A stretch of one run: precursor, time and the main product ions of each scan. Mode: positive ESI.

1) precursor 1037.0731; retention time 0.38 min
big peaks, over 40%	116.0683,922.0092
mid-size peaks, 10 to 40%	117.0670
small peaks, up to 10%	100.0266,118.0721,133.0906,154.0220,175.1178,185.0651,190.0076,203.0310,205.0285,298.1630,659.9427,691.3456,739.0887,922.9924

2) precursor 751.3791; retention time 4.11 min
big peaks, over 40%	215.1375
mid-size peaks, 10 to 40%	146.1012,159.1060,211.1015,302.1677,308.0747,311.1738,362.2020,412.3057,455.2208,466.1774,482.2933,491.2929,516.2976,543.3007,582.9862,596.8328,603.2750,609.9776,626.3561,626.7890,651.2648,748.2827
small peaks, up to 10%	127.0893,187.1148,233.1701,258.1209,323.1996,328.0313,443.1634,544.3120,547.7866,573.7502,736.4485,747.3278,748.3370

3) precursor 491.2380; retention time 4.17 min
big peaks, over 40%	159.0890,159.1109,187.1037
mid-size peaks, 10 to 40%	86.0927,87.0509,129.0670,130.0630,132.0972,136.0734,144.0733,160.0947,169.1328,181.0583,193.0919,196.1523,197.1245,208.0742,229.1582,240.1332,242.1471,243.1295,243.1543,244.1316,298.1235,308.1188,313.2182,315.1455,316.1538,322.1518,350.1426,350.1786,358.2146,412.1834,419.1720,420.1616,429.2089

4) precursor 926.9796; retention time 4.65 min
big peaks, over 40%	923.0060
mid-size peaks, 10 to 40%	86.0947,136.0726,177.0527,187.1025,207.1064,215.1415,227.1302,227.1662,263.1373,278.1298,290.1247,329.1536,366.1404,378.2238,378.2664,409.1883,462.1954,466.2256,471.2782,525.9613,569.2322,600.9349,681.3214,682.3138,690.7567,788.2880,812.4128,814.4523,816.4576,818.2591,880.4156,912.3741,922.0183,922.7535,924.0050

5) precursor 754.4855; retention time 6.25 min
big peaks, over 40%	437.1929
mid-size peaks, 10 to 40%	356.1786,438.1949,439.2018
small peaks, up to 10%	230.0424,246.1404,270.9430,275.0947,284.1089,303.9823,310.7572,324.1551,324.2839,331.9535,340.2735,343.1323,375.3684,431.8632,432.3839,433.3185,437.2959,438.2816,484.3263,500.9683,509.1569,536.2181,562.0224,590.7983,595.0870,604.1113,640.1785,657.1843,666.5121,697.4653,706.9998,751.0217

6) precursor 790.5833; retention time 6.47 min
big peaks, over 40%	184.0718
mid-size peaks, 10 to 40%	99.0766,117.0882,164.9307,175.1299,197.0861,247.0955,260.1596,291.2162,603.5297
small peaks, up to 10%	185.0716,186.0705,233.1760,245.1090,326.1514,354.2976,395.9904,419.1762,428.1201,445.2252,483.3553,491.2187,492.3119,494.0645,517.2624,525.3730,578.3837,593.0953,606.5639,649.5420,657.2960,674.7275,720.3069,753.3055,787.6317,788.6127

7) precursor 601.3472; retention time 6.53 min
big peaks, over 40%	323.1599
mid-size peaks, 10 to 40%	322.2692,324.1627
small peaks, up to 10%	45.9550,80.9913,86.0934,107.0797,111.1181,119.0804,137.0948,139.0710,146.9822,158.0149,184.0640,191.1483,229.9308,252.2720,254.2619,261.0165,282.2803,283.2812,300.2899,313.2994,319.2704,320.0771,320.2621,323.0822,323.2705,325.1634,338.1426,339.2874,340.2917,341.7270,483.2438,485.2782,542.3179

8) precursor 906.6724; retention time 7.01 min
big peaks, over 40%	117.0882
mid-size peaks, 10 to 40%	87.0398,88.9756,99.0766,103.1180,105.1078,127.0492,145.0449,175.1311,176.0667,206.0035,211.2087,224.1292,283.0176,287.1459,290.0805,291.2205,307.1443,466.3326,468.3051,503.1684,544.3267,546.5133,598.1894,598.3207,623.2913,627.4022,629.9741,630.6390,667.4103,719.6884,722.9557,792.9826,869.0918,885.6961,906.6714

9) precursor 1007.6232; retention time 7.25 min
big peaks, over 40%	341.3028,482.3195,526.2872
mid-size peaks, 10 to 40%	88.0423,109.0988,184.0694,211.0527,216.0671,281.9485,289.1773,295.1505,341.1099,483.3259,524.3120,526.3349,527.3004,544.3453
small peaks, up to 10%	192.0784,245.8504,280.8780,324.9572,383.1727,410.0007,420.2515,421.2749,439.1683,465.2284,478.9036,484.3261,541.9501,603.2613,619.9904,683.9396,721.4706,763.4549,871.0678

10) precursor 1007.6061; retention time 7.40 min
big peaks, over 40%	524.3701
mid-size peaks, 10 to 40%	184.0690,525.3714,526.2842
small peaks, up to 10%	89.1013,104.1032,184.1126,196.2138,315.1671,320.1271,346.7579,416.1784,418.0419,465.2261,480.1140,482.3239,505.3132,506.2010,506.3619,507.3668,524.2213,524.5218,524.8575,525.4350,525.4901,526.3790,526.4995,527.2917,528.2935,546.3571,546.4142,547.3541,548.3264,548.4067,943.8090,1003.5820

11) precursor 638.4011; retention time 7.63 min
big peaks, over 40%	184.0713
mid-size peaks, 10 to 40%	86.0928,124.9961,168.0600,177.0101,179.0285,185.0685,190.0833,202.8995,206.0547,219.1779,265.0042,286.9807,296.2168,297.9985,302.1721,311.2477,312.2585,316.8311,321.2231,337.2802,362.8761,367.2629,369.1892,371.1588,413.2875,422.2422,468.9503,477.2039,486.0861,491.3198,521.3074,562.2057,603.5392,634.4221
small peaks, up to 10%	314.2745

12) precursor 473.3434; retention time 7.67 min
big peaks, over 40%	473.3464
mid-size peaks, 10 to 40%	95.0832,104.1056,108.0839,111.0406,111.0783,122.1215,123.1098,140.1492,147.0088,149.0986,151.0712,151.9840,153.0888,158.0325,162.0486,168.0087,175.0113,177.1082,179.1272,180.9623,183.1106,184.0685,185.0781,185.9649,197.1114,219.0752,242.2854,242.9604,271.0871,288.9206,289.6848,298.0916,319.0752,338.3658,406.2222

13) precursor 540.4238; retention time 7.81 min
big peaks, over 40%	102.0889,283.2581,340.3202
mid-size peaks, 10 to 40%	76.8781,81.0664,123.1165,124.9961,128.1067,136.9272,151.0100,155.1196,170.0942,181.1172,184.0715,186.0732,193.8262,221.0980,241.1416,254.1318,261.1352,284.1825,296.2100,300.2831,335.2718,341.3254,347.2166,360.2379,366.3759,369.2695,376.2429,397.3642,403.7056,438.3895,537.2907,538.3902,540.4280

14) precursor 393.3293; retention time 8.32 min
big peaks, over 40%	393.3276
mid-size peaks, 10 to 40%	86.0965,121.0275,122.9884,139.0287,149.0218,153.0050,162.9961,163.1078,167.0410,169.8869,182.0977,184.0753,185.0793,210.0977,240.0993,243.1367,254.1381,274.1885,282.2822,294.2153,301.2225,302.2170,307.0988,348.8297,353.2693,356.0770,357.1581
small peaks, up to 10%	202.1046,205.2252,264.2701,287.0009,309.1465,335.2462,346.3022,391.3608

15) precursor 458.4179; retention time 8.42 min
big peaks, over 40%	45.9347,84.0448,85.0960,96.0879,99.0806,103.9473,109.0988,119.0782,120.9686,129.0083,130.0649,137.1344,145.0844,163.0343,163.1638,166.0585,167.8024,170.0528,174.1500,180.1395,184.0612,191.0548,194.9987,202.1075,215.0335,261.1283,285.1786,289.6913,294.3246,296.3299,323.1536,325.3116,349.3573,382.3831,402.1934,456.2993

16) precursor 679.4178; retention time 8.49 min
big peaks, over 40%	679.4194
small peaks, up to 10%	72.0699,115.1074,124.0866,149.0937,163.1435,184.0696,184.1179,187.1404,220.1738,242.1769,265.2794,267.1203,268.1218,269.1299,282.9774,331.9316,349.2070,351.2510,353.2702,354.2755,360.2210,415.1690,416.1765,421.3483,434.1867,446.3039,490.2455,490.2939,529.3857,534.3530,537.5305,538.5126,546.3088,547.3054,551.3320

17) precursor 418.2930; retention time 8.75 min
big peaks, over 40%	153.0519
mid-size peaks, 10 to 40%	54.0076,86.0928,91.0483,97.0236,97.0566,111.0426,120.0760,125.0577,127.0739,128.0730,135.0440,138.0625,139.0358,141.0495,148.0929,150.0248,151.1078,155.0157,155.0700,171.0626,183.0675,184.0711,207.0748,209.0763,224.1650,227.1243,244.9162,260.1726,264.2633,290.0433,306.1576,339.2145,363.1831,384.1500,418.2906

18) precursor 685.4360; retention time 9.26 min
big peaks, over 40%	279.1223,335.1866,445.1870,685.4420
mid-size peaks, 10 to 40%	99.0806,107.0467,110.0978,133.0793,135.1096,149.0601,174.0946,175.1400,177.1160,183.1696,184.0693,201.7855,205.1190,219.1711,233.1643,252.2088,264.2605,274.1162,280.1255,281.1812,321.3087,330.2099,398.2405,414.2905,446.1966,451.3025,481.3951,487.3456,501.2408,503.2513,547.4895,683.4315

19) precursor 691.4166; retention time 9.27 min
big peaks, over 40%	184.0717,691.4174
mid-size peaks, 10 to 40%	185.0753,279.1192,445.1831,446.1918,549.4849
small peaks, up to 10%	107.0474,117.0879,119.1346,119.8386,186.0813,196.0938,221.1776,227.1090,230.1297,255.1154,281.1222,297.1253,297.1470,337.1837,392.2660,446.2491,463.2982,501.2496,522.3745,562.8846,575.4994,575.5759,577.5154,606.5518,631.5514,653.2939,663.4820,687.4748,689.4894

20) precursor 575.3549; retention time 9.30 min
big peaks, over 40%	575.3524
mid-size peaks, 10 to 40%	83.0817,107.0858,112.0818,120.9620,161.0908,207.1013,241.0830,251.0888,269.1039,291.0814,319.1886,335.0572,348.3269,362.1988,403.2071,406.2339,422.2302,463.2309,464.2336,464.2658,515.3328,532.3398,572.3758,573.4346
small peaks, up to 10%	129.0648,159.0712,205.0859,206.0919,217.0847,283.2584,286.1799,295.1812,446.2367,501.1594,569.6635

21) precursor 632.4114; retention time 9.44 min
big peaks, over 40%	632.4114
mid-size peaks, 10 to 40%	154.0248,174.1261,179.0952,184.0754,205.0838,205.9407,208.0657,211.0915,223.0948,233.0802,234.0876,251.0915,266.1408,269.0980,293.1687,307.1501,308.1503,311.1637,325.1590,326.1695,368.2810,377.1984,417.2738,460.2485,493.3463,516.3293,522.2749,570.3886,571.3776,572.3879,573.3918,575.3600,629.4149,630.3918,630.5480

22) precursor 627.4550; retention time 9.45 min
big peaks, over 40%	266.1357,308.1500
mid-size peaks, 10 to 40%	101.0647,137.0576,143.0991,143.9970,161.1337,190.1657,205.0880,205.1171,209.0805,216.0433,216.1328,219.1368,233.1249,234.1423,244.1277,251.0878,269.0995,270.1027,280.1671,283.2752,288.1235,290.1375,306.1321,311.1147,313.3099,314.2818,318.2073,326.1874,362.2135,364.2102,381.2219,381.2801,456.2995,570.3767

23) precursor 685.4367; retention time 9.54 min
big peaks, over 40%	685.4368
mid-size peaks, 10 to 40%	101.0672,109.0926,144.0733,168.0626,184.0693,242.2820,269.1788,271.2014,274.9890,277.1028,284.1456,306.1138,307.1058,313.1057,333.1350,338.2704,339.2831,347.1611,351.2509,381.2178,383.2348,403.2424,448.0229,453.2852,533.4082,547.4057,547.4636,549.4959,552.3280,610.4131,618.5408,682.6143,683.4337,683.5138,683.9341

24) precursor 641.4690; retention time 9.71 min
big peaks, over 40%	262.1408,280.1541,298.1627,477.3162
mid-size peaks, 10 to 40%	101.0672,107.0826,113.1304,133.0770,153.0567,188.1436,190.1562,192.1831,195.0681,216.1378,223.0943,224.0956,232.1325,234.1476,235.1330,244.1302,252.1646,260.1281,263.1479,278.1369,281.1554,296.1482,317.1832,335.2011,336.1978,340.1724,409.2736,410.2868,472.2672,478.3179,529.3236,532.2849

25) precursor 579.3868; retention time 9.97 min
big peaks, over 40%	577.3717,579.3884
mid-size peaks, 10 to 40%	79.0511,83.0816,86.0947,89.1050,115.1010,118.0803,145.0820,183.1696,184.0731,196.0660,211.1017,242.2807,249.1841,262.2543,271.1130,285.1719,299.3040,310.3121,325.3191,355.1325,361.3064,388.3535,405.2928,409.1734,453.8779,465.2464,467.2649,468.2661,517.3557,521.3075,525.4368,535.3268,539.2835,577.4948

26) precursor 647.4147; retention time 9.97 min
big peaks, over 40%	235.1322,645.4692,647.4138
mid-size peaks, 10 to 40%	85.0978,111.0384,143.0848,159.1137,163.0952,169.1234,171.1225,173.0627,202.0995,207.1319,221.1867,227.1330,236.1365,252.2656,262.7858,264.1329,264.2652,281.1396,282.1607,299.1447,301.2675,374.2483,428.2641,433.3348,465.3114,475.2598,542.5333,552.9075,643.5171,644.3998,644.4630,645.4294,645.5266

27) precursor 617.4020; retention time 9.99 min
big peaks, over 40%	505.2767,617.4069
mid-size peaks, 10 to 40%	101.0732,110.1020,138.0531,176.1201,177.1048,180.1368,183.1078,189.0899,207.1034,229.1448,237.1057,246.1404,264.2724,307.1931,319.2206,382.2511,391.3012,392.2779,411.3745,428.1861,450.2138,494.3519,506.2959,508.3004,520.5074,529.3424,557.3666,559.4286,561.5652,573.4417,614.4720,615.4208,615.4877,615.5752

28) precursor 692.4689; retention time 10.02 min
big peaks, over 40%	632.4521,692.4684
mid-size peaks, 10 to 40%	99.0747,129.0490,132.1019,158.9709,180.1475,184.0720,209.0820,211.0546,211.0787,227.1271,246.1996,264.8490,299.2560,334.1445,366.1459,378.6684,384.4150,385.2924,420.2556,479.2517,522.3224,555.2894,580.3337,610.4771,611.4853,612.4800,616.4467,633.4547,673.5251,688.6291,689.1064,689.4247,689.4956,690.5068

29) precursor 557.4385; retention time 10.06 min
big peaks, over 40%	557.4388
small peaks, up to 10%	81.0628,120.0804,121.0993,132.0425,147.1172,148.1219,149.0549,150.0638,173.0523,193.1516,197.0778,217.0759,219.1260,221.0419,231.1061,232.1274,235.2422,236.0905,255.1947,257.1418,265.1629,265.2730,312.3009,317.9752,346.1287,416.3120,427.3268,434.1795,497.1048,510.6740,517.3953,543.4557,554.2548,555.3900,555.4722

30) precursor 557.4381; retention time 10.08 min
big peaks, over 40%	557.4379
small peaks, up to 10%	77.0316,90.0590,99.0391,143.0825,168.0313,183.0864,213.0850,221.2341,231.0989,234.7730,237.1088,284.1860,299.8445,304.1938,309.2942,312.2940,315.1600,322.3645,329.2139,360.3400,402.7918,419.3190,439.0852,443.2479,465.3975,470.5492,470.7519,499.5056,502.3970,519.2675,534.3371,540.4474,554.4000,555.3809,555.4161

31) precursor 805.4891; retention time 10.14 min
big peaks, over 40%	184.0717,415.1717,471.2368,527.2976
mid-size peaks, 10 to 40%	146.9754,185.0741,416.1799,472.2433,528.3043,563.2209,564.2288,581.2419,583.3713,619.2864,637.2943,662.6035,676.3583
small peaks, up to 10%	86.0928,91.8868,109.0739,163.1765,183.9076,195.0820,219.1809,283.9998,313.1973,565.2466,582.2408,603.5428,620.2919,621.4816,625.5211,731.4136,732.4212,749.5065,803.6682

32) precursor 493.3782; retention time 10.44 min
big peaks, over 40%	405.3269,433.3200,451.3298
mid-size peaks, 10 to 40%	97.0312,109.0628,181.0468,181.0876,185.0926,191.1535,230.2923,253.0441,276.7021,311.3350,320.3007,365.1708,366.1717,391.3595,404.0047,406.3345,434.3196,435.3364,452.3368,454.3317,490.0511,493.3806
small peaks, up to 10%	184.8898,216.0867,235.1076,236.1298,272.9158,309.1049,383.2213,408.7934,449.2855,455.3087,473.4287

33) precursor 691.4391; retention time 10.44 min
big peaks, over 40%	320.1483
mid-size peaks, 10 to 40%	228.1379,251.0890,256.1371,302.1373,394.2193,631.4125,632.4265,688.4818
small peaks, up to 10%	143.0895,173.0615,229.1353,233.0788,240.1083,246.1533,247.1264,250.1386,252.0979,262.1381,275.1469,292.1526,300.9394,306.1238,311.2509,314.2707,321.1554,326.1763,358.2047,376.2100,516.3082,519.3552,520.3405,520.3740,632.5552,633.4103,689.4682

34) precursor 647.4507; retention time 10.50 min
big peaks, over 40%	647.4510
mid-size peaks, 10 to 40%	535.3250
small peaks, up to 10%	107.1167,110.1104,133.1092,144.0687,145.0582,148.1147,163.0822,177.0791,181.0532,181.0889,187.1514,209.0764,218.0466,235.0624,254.0707,262.2449,264.2701,279.0854,333.1607,346.2990,347.1985,362.1952,366.3763,368.8612,448.3769,490.3603,517.3071,519.3657,519.7750,520.3618,590.4941,627.4624,644.6212,645.4241

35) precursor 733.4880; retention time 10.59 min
big peaks, over 40%	184.0724,733.4828
mid-size peaks, 10 to 40%	83.0564,280.0930,297.0886,673.4760,676.4694
small peaks, up to 10%	80.0530,87.0287,135.1097,156.1290,177.1162,185.0795,209.0850,235.0655,300.2990,333.1535,333.1934,374.2986,416.3245,449.2095,449.3329,489.4951,501.3912,506.2546,519.3673,561.3328,570.3425,615.4061,617.4969,647.4891,671.4945,675.4745,689.4565,730.5203,731.5195

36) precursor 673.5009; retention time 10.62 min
big peaks, over 40%	119.0811,673.5031
mid-size peaks, 10 to 40%	87.0436,104.0528,120.0856,133.0611,135.0820,141.9648,147.1124,177.1135,184.8903,211.0990,216.1369,223.0890,243.0967,249.1561,255.2265,260.2144,310.3159,313.9050,333.2079,335.2188,356.1862,385.3394,418.3915,493.3228,502.5892,530.3516,538.0564,541.3907,552.1838,649.4210,671.4275,671.4850,671.5380,671.6273

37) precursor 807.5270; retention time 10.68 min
big peaks, over 40%	184.0709,738.5496,739.5567,807.5248
mid-size peaks, 10 to 40%	100.9213,101.0691,117.0865,146.9807,185.0733,190.2039,261.1684,270.1514,295.0171,311.1082,312.1039,321.1553,323.1212,366.1556,424.2337,577.5326,600.5248,603.5170,625.5036,626.9984,627.5331,635.5840,736.0229,740.5506,745.4790,748.4837,749.5060,750.5117,803.5292,803.5812,804.5253,805.5038

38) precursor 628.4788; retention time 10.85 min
big peaks, over 40%	221.0401,239.0542,241.0709
mid-size peaks, 10 to 40%	97.0941,117.0909,124.0799,129.0309,141.0531,149.0541,151.1054,159.9675,167.0411,177.0524,177.1293,195.0622,198.9772,211.0672,211.1336,223.0615,230.2505,252.1237,253.0683,259.0483,277.2080,277.2684,283.2785,295.1107,297.1368,315.1399,339.2987,344.3078,367.2022,373.2262,416.3323,512.4094,626.4387

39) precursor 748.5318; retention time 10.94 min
big peaks, over 40%	184.0731,748.5355
mid-size peaks, 10 to 40%	211.0520,258.0066,393.7591,442.2778,554.4144,605.5507,688.5027,688.6174
small peaks, up to 10%	87.0381,109.0969,111.1119,133.0863,169.0487,181.1309,189.0299,228.0839,251.1337,313.2152,340.2370,357.1888,415.1613,521.9393,522.9343,527.4944,532.0286,556.4617,634.9940,666.5164,667.5297,689.5111,690.5356,704.9826,745.5573,746.6628

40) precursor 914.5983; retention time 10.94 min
big peaks, over 40%	914.5961
mid-size peaks, 10 to 40%	124.0889,187.0917,225.2200,273.1465,311.1057,315.0861,326.3421,351.1083,351.1769,363.1418,369.1249,378.1848,389.1407,407.1696,407.2245,409.1684,419.1808,420.2100,425.1754,430.1013,441.1790,446.2204,481.2389,581.4288,701.4507,722.4565,780.5426,781.5516,820.6153,910.6890,910.7272,911.2881,911.6293,911.7068,912.6520

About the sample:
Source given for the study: Homo sapiens
Instrument: maXis
Preparation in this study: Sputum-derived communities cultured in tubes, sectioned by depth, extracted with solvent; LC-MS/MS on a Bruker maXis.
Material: sputum culture section
Treatment: tobramycin
Data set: 3D WinCF Tubes
